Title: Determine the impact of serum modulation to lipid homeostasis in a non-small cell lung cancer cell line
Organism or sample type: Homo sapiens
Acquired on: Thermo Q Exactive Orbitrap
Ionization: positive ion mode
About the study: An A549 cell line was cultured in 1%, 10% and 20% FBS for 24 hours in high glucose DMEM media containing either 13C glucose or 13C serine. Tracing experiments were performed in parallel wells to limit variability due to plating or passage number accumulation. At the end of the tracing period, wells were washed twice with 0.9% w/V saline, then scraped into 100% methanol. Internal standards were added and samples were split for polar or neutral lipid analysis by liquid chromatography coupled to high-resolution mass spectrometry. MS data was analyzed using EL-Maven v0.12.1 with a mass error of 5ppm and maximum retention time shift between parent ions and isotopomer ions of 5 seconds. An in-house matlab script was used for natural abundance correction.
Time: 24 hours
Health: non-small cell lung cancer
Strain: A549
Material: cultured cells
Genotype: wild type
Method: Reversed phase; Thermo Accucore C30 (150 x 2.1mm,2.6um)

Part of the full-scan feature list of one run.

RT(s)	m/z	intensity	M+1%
37	573.250	2.3e7	27
37	589.225	6.7e6	26
37	325.125	6.0e6	15
37	397.146	2.3e6	17
37	239.106	1.4e6	-
101	321.173	1.1e6	6
126	206.130	1.2e6	-
128	218.138	1.1e6	-
129	261.120	3.6e6	6
130	295.115	1.1e6	-
133	258.110	4.4e6	-
134	573.252	2.2e7	28
134	589.226	7.6e6	22
134	325.125	6.9e6	15
134	397.147	2.4e6	15
134	318.191	1.9e6	16
134	348.201	1.6e6	13
134	334.186	1.3e6	-
134	341.099	1.3e6	14
134	323.146	1.2e6	12
134	274.164	1.1e6	12
134	381.188	1.1e6	17
143	362.217	2.2e6	-
150	378.212	1.8e6	-
163	274.274	1.7e6	-
178	304.300	4.3e6	24
239	332.331	2.5e6	26
302	573.251	1.2e6	25
362	496.340	3.9e6	-
389	522.355	1.1e6	28
457	515.387	1.6e6	-
574	524.371	7.3e6	29
689	543.418	1.4e6	-
774	826.618	1.7e6	53
774	209.080	1.6e6	11
775	436.341	2.1e7	28
775	803.542	8.9e6	51
775	798.587	6.6e6	50
775	819.516	1.4e6	52
775	391.284	4.0e7	27
775	413.265	1.4e7	26
776	429.239	3.6e6	27
856	326.341	1.2e6	23
861	312.326	1.5e7	21
891	326.341	1.3e6	22
904	884.544	2.7e6	49
904	890.564	1.7e6	42
908	338.341	8.9e6	25
908	573.250	4.2e6	23
908	325.125	1.7e6	14
908	589.225	1.2e6	24
913	383.399	1.3e6	-
916	360.323	1.2e6	-
921	340.357	1.8e6	24
946	679.448	1.4e6	41
946	850.251	1.4e6	74
957	680.522	4.1e6	-
959	681.525	1.5e6	24
967	706.538	4.4e6	38
970	429.372	3.4e6	33
970	469.365	1.2e6	31
975	675.543	9.1e6	41
980	686.533	1.5e6	-
980	678.506	3.3e6	34
980	689.543	1.9e6	57
980	681.516	1.7e6	69
980	687.536	1.7e6	-
980	688.539	1.4e6	-
980	684.526	1.1e6	-
981	685.529	1.2e6	-
981	693.556	1.2e6	51
986	807.563	1.7e6	-
987	709.585	1.4e6	36
987	701.559	1.6e7	45
987	710.614	7.7e6	43
987	723.540	1.7e6	40
988	707.532	5.7e6	-
988	715.558	3.2e6	48
988	711.545	2.0e6	-
988	709.538	1.3e6	-
988	854.568	1.1e6	57
989	924.269	1.8e6	77
989	719.571	1.4e6	39
990	713.552	3.1e6	-
990	708.535	2.9e6	-
994	754.537	1.4e6	34
994	531.407	1.2e6	30
999	704.522	6.2e6	40
999	714.555	1.9e6	-
999	712.548	1.9e6	-
999	710.542	1.5e6	-
1003	830.569	1.2e6	52
1004	677.558	1.1e6	38
1005	733.548	9.2e6	43
1005	855.653	2.4e6	38
1006	730.538	7.3e6	45
1006	741.574	2.2e6	49
1006	739.567	1.7e6	75
1006	737.561	1.2e6	-
1006	745.587	1.1e6	35
1006	738.564	1.1e6	-
1011	856.584	1.8e6	45
1012	689.559	8.8e6	41
1016	695.532	1.3e6	60
1016	692.522	2.7e6	37
1021	780.553	1.3e7	50
1021	783.563	8.2e6	47
1021	791.590	3.2e6	64
1021	536.165	3.1e6	-
1021	789.583	2.2e6	-
1021	795.603	1.9e6	34
1021	788.579	1.5e6	-
1021	787.576	1.1e6	-
1022	790.586	2.2e6	-
1023	722.551	1.7e6	36
1023	537.165	1.2e6	-
1024	715.581	1.1e6	36
1025	693.600	2.2e6	38
1025	806.569	9.3e6	50
1025	721.548	4.3e6	-
1026	998.288	1.8e6	-
1026	999.289	1.8e6	83
1028	768.553	1.1e6	39
1029	664.527	1.1e6	-
1030	723.569	9.9e6	41
1034	718.538	5.4e6	40
1034	794.568	1.4e6	44
1035	797.578	1.3e6	-
1036	764.522	3.0e6	39
1036	767.532	2.1e6	37
1039	747.563	4.8e6	-
1039	730.537	8.3e6	40
1039	744.552	4.4e6	41
1040	681.521	1.4e6	40
1040	739.567	1.3e6	-
1040	690.542	1.2e6	-
1041	759.562	6.5e6	42
1041	748.566	1.9e6	38
1041	767.589	1.1e6	73
1042	725.554	1.8e7	39
1042	756.552	7.3e6	44
1042	773.577	2.5e6	40
1042	731.574	1.6e6	49
1042	741.528	1.4e6	41
1042	809.577	2.3e7	46
1042	814.593	3.7e6	-
1042	770.567	2.0e6	41
1042	735.587	1.6e6	41
1043	707.586	1.5e7	45
1043	817.604	9.0e6	65
1043	821.617	6.8e6	38
1043	815.597	6.3e6	-
1043	816.600	5.4e6	-
1043	723.638	3.6e6	39
1043	727.651	1.6e6	32
1044	703.574	3.1e8	44
1044	806.567	3.5e7	50
1044	711.599	3.5e7	39
1044	709.592	2.6e7	45
1044	715.612	2.2e7	33
1044	719.624	5.8e6	37
1044	813.590	3.2e6	-
1044	727.561	2.4e6	-
1044	729.569	1.2e6	57
1045	838.602	1.5e6	-
1046	740.557	1.1e6	-
1046	835.592	2.1e7	46
1046	725.599	1.8e7	56
1046	733.625	3.3e6	22
1047	706.537	6.7e7	43
1047	709.547	3.9e7	67
1047	717.573	3.7e7	70
1047	715.566	3.4e7	-
1047	716.569	3.1e7	-
1047	714.563	2.9e7	-
1047	721.586	2.7e7	53
1047	712.556	2.3e7	-
1047	713.560	2.3e7	-
1047	832.582	1.9e7	50
1047	729.613	1.2e7	36
1047	728.517	2.1e6	47
1048	731.526	1.1e6	-
1048	858.598	1.1e6	62
1049	764.555	4.4e6	39
1049	757.572	1.4e6	52
1051	525.535	5.2e6	33
1051	790.572	2.0e6	44
1051	763.563	1.8e6	-
1052	543.546	7.7e6	30
1052	762.560	1.3e6	-
1052	565.528	1.2e6	39
1052	738.572	3.3e7	-
1052	738.644	6.0e6	37
1052	757.542	4.4e6	48
1053	754.533	5.3e6	43
1053	759.641	4.2e6	30
1053	732.553	1.8e8	46
1053	735.562	1.6e8	48
1053	743.588	7.4e7	62
1053	741.582	6.1e7	-
